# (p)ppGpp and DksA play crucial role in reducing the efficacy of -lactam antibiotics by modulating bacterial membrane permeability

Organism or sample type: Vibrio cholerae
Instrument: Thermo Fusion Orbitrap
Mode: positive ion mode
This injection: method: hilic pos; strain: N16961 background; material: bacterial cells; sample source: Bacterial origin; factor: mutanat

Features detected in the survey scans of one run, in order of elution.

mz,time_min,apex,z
822.6694,2.84,1.2e4,-
759.8811,2.84,1.2e4,-
410.6233,2.84,1.1e4,-
468.5820,2.84,1.1e4,-
799.7428,2.84,1.1e4,-
824.6665,2.84,1.1e4,-
188.8254,2.84,9.7e3,-
396.6466,2.84,9.6e3,-
412.6207,2.84,9.4e3,-
761.8781,2.84,8.9e3,-
331.2340,2.84,8.6e3,-
805.7343,2.84,8.5e3,-
392.6521,2.84,8.4e3,-
857.5741,2.84,8.2e3,-
820.6720,2.84,7.7e3,-
826.6638,2.84,7.6e3,-
763.8755,2.84,7.3e3,-
378.6756,2.84,7.3e3,-
864.5282,2.84,6.6e3,-
863.5670,2.84,6.4e3,-
866.5255,2.84,6.0e3,-
414.6182,2.84,5.9e3,-
847.5930,2.84,5.4e3,-
141.1638,2.84,5.3e3,-
776.8164,2.84,4.9e3,-
213.8473,2.84,4.6e3,-
326.1477,2.87,3.7e4,-
817.7140,2.87,2.3e4,-
819.7111,2.87,2.1e4,-
800.7786,2.87,2.0e4,-
273.1810,2.87,1.7e4,-
379.1977,2.87,1.5e4,-
821.7082,2.87,1.4e4,-
780.8105,2.87,1.4e4,-
199.1441,2.87,1.3e4,-
267.1339,2.87,1.3e4,-
861.5698,2.87,1.2e4,-
782.8075,2.87,1.2e4,-
836.6459,2.87,1.2e4,-
115.1231,2.87,1.1e4,-
845.5957,2.87,1.0e4,-
778.8134,2.87,1.0e4,-
843.5986,2.87,9.8e3,-
842.6374,2.87,9.1e3,-
784.8048,2.87,8.8e3,-
813.7197,2.87,8.6e3,-
757.8838,2.87,8.5e3,-
802.7759,2.87,8.4e3,-
797.7454,2.87,7.9e3,-
859.5722,2.87,7.7e3,-
882.4990,2.87,7.4e3,-
323.2987,2.87,6.0e3,-
169.1336,2.87,5.9e3,-
491.2682,2.87,4.6e3,-
773.8579,2.90,2.6e4,-
358.2278,2.90,1.7e4,-
771.8609,2.90,1.6e4,-
559.8406,2.90,1.5e4,-
413.2759,2.90,7.3e3,-
725.6770,2.90,6.6e3,-
841.6009,2.90,6.3e3,-
251.2048,2.90,5.7e3,-
168.0655,2.92,6.0e4,-
414.2153,2.92,5.5e4,-
318.2024,2.92,5.5e4,1
144.0655,2.92,5.3e4,-
568.2348,2.92,4.8e4,-
737.9903,2.92,4.3e4,-
730.0018,2.92,3.5e4,-
320.1453,2.92,3.0e4,-
421.3173,2.92,2.9e4,-
739.9875,2.92,2.4e4,-
349.1970,2.92,2.0e4,-
477.3090,2.92,1.2e4,-
781.8464,2.92,1.0e4,-
736.9543,2.92,1.0e4,-
411.1625,2.92,9.5e3,-
441.3326,2.95,7.2e4,1
336.0456,2.95,7.2e4,-
418.2183,2.95,4.9e4,-
162.0583,2.95,4.1e4,-
427.9496,2.95,3.9e4,-
409.9782,2.95,3.4e4,-
499.8847,2.95,3.1e4,-
501.8820,2.95,2.8e4,-
483.9108,2.95,2.3e4,-
575.8144,2.95,2.0e4,-
485.9080,2.95,1.9e4,-
402.1732,2.95,1.8e4,-
403.2553,2.95,1.7e4,-
425.1070,2.95,1.5e4,-
573.8172,2.95,1.5e4,-
649.7469,2.95,1.2e4,-
557.8433,2.95,1.2e4,-
574.9113,2.95,9.6e3,-
318.1911,2.95,9.0e3,-
707.7058,2.95,8.9e3,-
577.8124,2.95,8.3e3,-
461.2429,2.95,5.7e3,-
328.2231,2.98,4.5e4,1
397.1845,2.98,3.3e4,-
392.2181,2.98,3.2e4,-
346.2224,2.98,3.1e4,-
630.3820,2.98,1.5e4,-
364.1363,2.98,1.3e4,-
443.2865,2.98,1.3e4,-
433.2658,2.98,9.8e3,-
195.0764,2.98,9.6e3,-
356.1582,2.98,8.8e3,-
435.1408,2.98,8.3e3,-
775.8550,3.01,3.6e4,-
386.2649,3.01,1.5e4,-
815.7168,3.01,1.5e4,-
526.2550,3.01,1.4e4,-
378.1490,3.01,1.4e4,-
803.7371,3.01,1.1e4,-
320.1630,3.01,1.1e4,-
823.7053,3.01,7.7e3,-
324.1555,3.01,7.4e3,-
862.5309,3.01,6.7e3,-
354.2257,3.01,5.9e3,-
304.1867,3.04,6.4e4,-
389.2395,3.04,5.0e4,-
293.2435,3.04,1.8e4,-
127.0727,3.04,1.6e4,-
342.1427,3.04,1.4e4,-
260.1856,3.04,9.4e3,-
419.2502,3.04,9.3e3,-
215.1390,3.04,6.7e3,-
453.8454,3.04,5.2e3,-
584.9330,3.07,7.3e4,1
588.9276,3.07,5.5e4,-
566.9224,3.07,4.8e4,1
399.2603,3.07,4.7e4,-
583.9490,3.07,4.2e4,-
587.9435,3.07,4.0e4,-
611.9433,3.07,4.0e4,-
564.9275,3.07,3.9e4,-
607.9491,3.07,3.8e4,-
546.9168,3.07,3.8e4,-
560.9330,3.07,2.7e4,-
358.2073,3.07,2.7e4,-
402.2338,3.07,2.4e4,-
342.2638,3.07,2.2e4,-
364.1868,3.07,2.0e4,-
134.0325,3.07,1.9e4,-
563.9435,3.07,1.8e4,-
559.9488,3.07,1.7e4,-
542.9223,3.07,1.7e4,-
602.9438,3.07,1.5e4,-
490.2865,3.07,1.5e4,-
630.9375,3.07,1.1e4,-
341.2911,3.07,1.0e4,-
444.2819,3.07,9.7e3,-
626.9437,3.07,8.5e3,-
293.1532,3.07,8.2e3,-
463.2553,3.07,7.1e3,-
211.1077,3.07,6.0e3,-
578.3170,3.07,4.7e3,-
263.1390,3.10,5.2e4,-
457.2479,3.10,4.8e4,1
334.1973,3.10,4.7e4,-
274.1761,3.10,3.2e4,-
155.9743,3.10,3.0e4,-
657.3931,3.10,2.8e4,-
197.0008,3.10,2.7e4,-
429.2709,3.10,2.7e4,-
150.1125,3.10,2.7e4,-
416.2505,3.10,2.1e4,-
375.2240,3.10,2.0e4,-
439.2915,3.10,1.8e4,-
430.2661,3.10,1.7e4,-
383.1693,3.10,1.6e4,-
113.0477,3.10,1.2e4,-
520.2761,3.10,1.1e4,-
385.2446,3.10,9.9e3,-
95.0241,3.10,7.9e3,-
572.3402,3.10,7.5e3,-
312.1319,3.10,6.1e3,-
377.1456,3.13,5.7e4,-
246.1448,3.13,5.0e4,-
203.1390,3.13,4.4e4,-
320.1816,3.13,4.3e4,-
331.1976,3.13,4.1e4,-
260.1605,3.13,4.1e4,-
456.2817,3.13,3.7e4,-
339.1411,3.13,3.1e4,-
460.2769,3.13,3.0e4,-
330.2024,3.13,2.9e4,-
317.1821,3.13,2.3e4,-
328.1270,3.13,2.2e4,-
294.1447,3.13,1.9e4,-
425.2759,3.13,1.8e4,-
490.2649,3.13,1.7e4,-
298.1148,3.13,1.6e4,-
314.2074,3.13,1.6e4,-
254.9668,3.13,1.6e4,-
415.2550,3.13,1.5e4,-
503.2822,3.13,1.5e4,-
486.2922,3.13,1.5e4,-
316.1865,3.13,1.4e4,-
500.3079,3.13,1.4e4,-
415.1015,3.13,1.2e4,-
336.0706,3.13,1.1e4,-
224.0908,3.13,1.1e4,-
476.2718,3.13,7.5e3,-
171.0279,3.13,6.1e3,-
259.1652,3.16,7.0e4,-
121.0397,3.16,6.3e4,-
276.1554,3.16,4.8e4,-
317.2183,3.16,3.3e4,-
234.0972,3.16,3.2e4,-
140.0473,3.16,2.4e4,-
300.1918,3.16,2.2e4,-
601.3556,3.16,1.9e4,-
302.1498,3.16,1.6e4,-
231.1339,3.16,1.2e4,-
152.0046,3.16,8.6e3,-
170.1036,3.16,8.6e3,-
216.0978,3.16,7.4e3,-
320.2432,3.16,6.8e3,-
255.2431,3.16,6.0e3,-
251.1390,3.16,4.8e3,-
297.1211,3.19,2.8e4,-
192.1746,3.19,2.4e4,-
302.2325,3.19,1.4e4,-
242.1387,3.19,1.1e4,-
567.2772,3.19,8.8e3,-
290.2690,3.19,7.1e3,-
228.0979,3.19,7.0e3,-
287.7798,3.19,6.9e3,-
289.1870,3.19,6.0e3,-
159.1128,3.19,5.2e3,-
79.9898,3.19,4.8e3,-
171.1492,3.22,4.4e4,-
418.0871,3.22,2.2e4,-
201.4182,3.22,1.3e4,-
139.9147,3.22,1.1e4,-
213.8472,3.22,7.0e3,-
202.0106,3.22,6.7e3,-
418.9324,3.25,4.9e4,1
102.0914,3.25,3.1e4,-
514.8649,3.25,2.9e4,-
530.8387,3.25,2.7e4,-
528.8414,3.25,2.3e4,-
512.8675,3.25,2.2e4,-
385.3425,3.25,2.2e4,-
407.9955,3.25,1.9e4,-
532.8361,3.25,1.5e4,-
445.9513,3.25,1.4e4,-
606.7685,3.25,1.1e4,-
604.7711,3.25,1.1e4,-
516.8620,3.25,1.0e4,-
202.3489,3.25,9.6e3,-
586.8002,3.25,9.3e3,-
381.1281,3.25,9.0e3,-
588.7969,3.25,9.0e3,-
440.9322,3.25,8.2e3,-
494.8622,3.25,8.0e3,-
392.0215,3.25,7.0e3,-
202.2103,3.25,6.3e3,-
798.9195,3.28,2.0e4,-
202.9460,3.28,1.8e4,-
796.9222,3.28,1.4e4,-
402.9584,3.28,1.0e4,-
780.9481,3.28,7.9e3,-
292.0671,3.28,6.2e3,-
707.0157,3.31,3.3e4,1
203.1772,3.31,3.0e4,1
158.1539,3.31,2.5e4,-
390.1619,3.31,2.2e4,-
496.1786,3.31,1.5e4,-
782.9456,3.31,1.0e4,-
856.8782,3.31,8.5e3,-
711.0104,3.31,7.1e3,-
691.0418,3.31,6.7e3,-
310.0513,3.31,6.5e3,-
384.9717,3.31,5.6e3,-
293.1747,3.31,4.9e3,-
282.2792,3.31,4.9e3,-
722.9895,3.34,6.0e4,1
365.0025,3.34,4.7e4,1
651.0547,3.34,3.7e4,1
991.0701,3.34,1.4e4,-
578.1256,3.34,1.2e4,-
202.2067,3.34,1.1e4,-
296.2099,3.34,1.0e4,-
881.1611,3.34,1.0e4,-
137.0607,3.34,9.1e3,-
202.1526,3.34,9.1e3,-
312.1303,3.34,8.7e3,-
995.0657,3.34,5.6e3,-
746.9689,3.34,5.0e3,-
271.0881,3.34,4.9e3,-
246.2427,3.37,7.4e4,1
597.1065,3.37,4.6e4,-
359.2288,3.37,4.3e4,1
74.0602,3.37,2.5e4,-
901.1638,3.37,2.0e4,-
726.9840,3.37,1.9e4,-
410.2051,3.37,1.7e4,1
635.0803,3.37,1.4e4,-
920.1385,3.37,1.3e4,-
575.3185,3.37,1.2e4,-
404.1425,3.37,1.1e4,-
397.1846,3.37,8.7e3,-
136.9513,3.37,7.8e3,-
318.2022,3.37,5.8e3,-
311.0467,3.37,5.4e3,-
372.2492,3.40,3.8e4,1
573.1090,3.40,2.2e4,-
650.0609,3.40,2.0e4,-
430.3025,3.40,1.1e4,-
289.0543,3.40,8.1e3,-
245.1495,3.40,5.3e3,-
172.1525,3.40,5.2e3,-
262.0336,3.40,4.8e3,-
343.1361,3.40,4.8e3,-
325.1255,3.43,2.8e4,1
266.0884,3.43,2.2e4,-
993.0683,3.43,1.3e4,-
224.0777,3.43,1.2e4,-
635.0632,3.43,1.0e4,-
392.2179,3.43,5.4e3,-
394.3468,3.43,5.0e3,-
139.0462,3.43,4.6e3,-
724.9867,3.46,5.4e4,-
591.1195,3.46,3.9e4,1
153.0407,3.46,3.0e4,-
329.0258,3.46,2.2e4,-
137.0654,3.46,1.5e4,-
119.0353,3.46,1.1e4,-
360.9946,3.46,9.6e3,-
307.1097,3.46,7.9e3,-
540.1769,3.46,6.5e3,-
269.1421,3.46,6.2e3,-
346.2222,3.46,6.1e3,-
187.1441,3.46,5.0e3,-
323.0388,3.48,6.2e4,1
553.1636,3.48,4.7e4,1
313.1253,3.48,2.7e4,-
615.0780,3.48,1.2e4,-
598.1104,3.48,1.2e4,-
367.0561,3.48,7.3e3,-
282.0833,3.48,7.3e3,-
992.0733,3.48,6.1e3,-
279.0840,3.48,5.2e3,-
116.0706,3.48,4.6e3,-
270.0854,3.51,5.2e4,-
271.0918,3.51,3.3e4,-
633.0831,3.51,3.0e4,1
268.0756,3.51,2.8e4,-
709.0126,3.51,2.6e4,1
535.1531,3.51,2.0e4,-
629.0752,3.51,1.5e4,-
441.3263,3.51,1.3e4,-
534.1689,3.51,1.3e4,-
293.1529,3.51,1.2e4,-
304.0443,3.51,1.0e4,-
255.0723,3.51,8.2e3,-
800.9169,3.51,8.0e3,-
902.1667,3.51,7.1e3,-
459.2813,3.51,6.8e3,-
843.2050,3.51,5.8e3,-
760.9452,3.51,4.7e3,-
921.1356,3.51,4.7e3,-
308.0411,3.54,6.3e4,-
917.1378,3.54,6.1e4,1
651.0364,3.54,1.9e4,1
202.1437,3.54,1.4e4,-
110.0350,3.54,1.4e4,-
903.1617,3.54,1.1e4,-
975.0968,3.54,1.1e4,1
865.1874,3.54,8.7e3,-
137.0300,3.54,8.5e3,-
137.1401,3.54,5.8e3,-
762.9428,3.54,5.7e3,-
581.1324,3.54,5.3e3,-
404.9559,3.54,5.1e3,-
284.0988,3.57,2.3e4,-
328.1380,3.57,1.4e4,-
725.9904,3.57,1.3e4,-
231.1702,3.57,1.1e4,-
590.1356,3.57,1.1e4,-
201.4184,3.57,9.1e3,-
137.4732,3.57,9.1e3,-
271.0954,3.57,9.1e3,-
136.6206,3.57,7.9e3,-
283.0673,3.57,7.9e3,-
305.6193,3.57,7.8e3,-
306.9758,3.57,7.4e3,-
750.0085,3.57,6.2e3,-
566.1951,3.57,5.9e3,-
574.1122,3.57,5.4e3,-
253.0567,3.57,5.0e3,-
322.0547,3.60,2.5e4,-
137.0255,3.60,1.3e4,-
346.9979,3.60,1.1e4,-
784.1327,3.60,9.9e3,-
137.0269,3.60,8.5e3,-
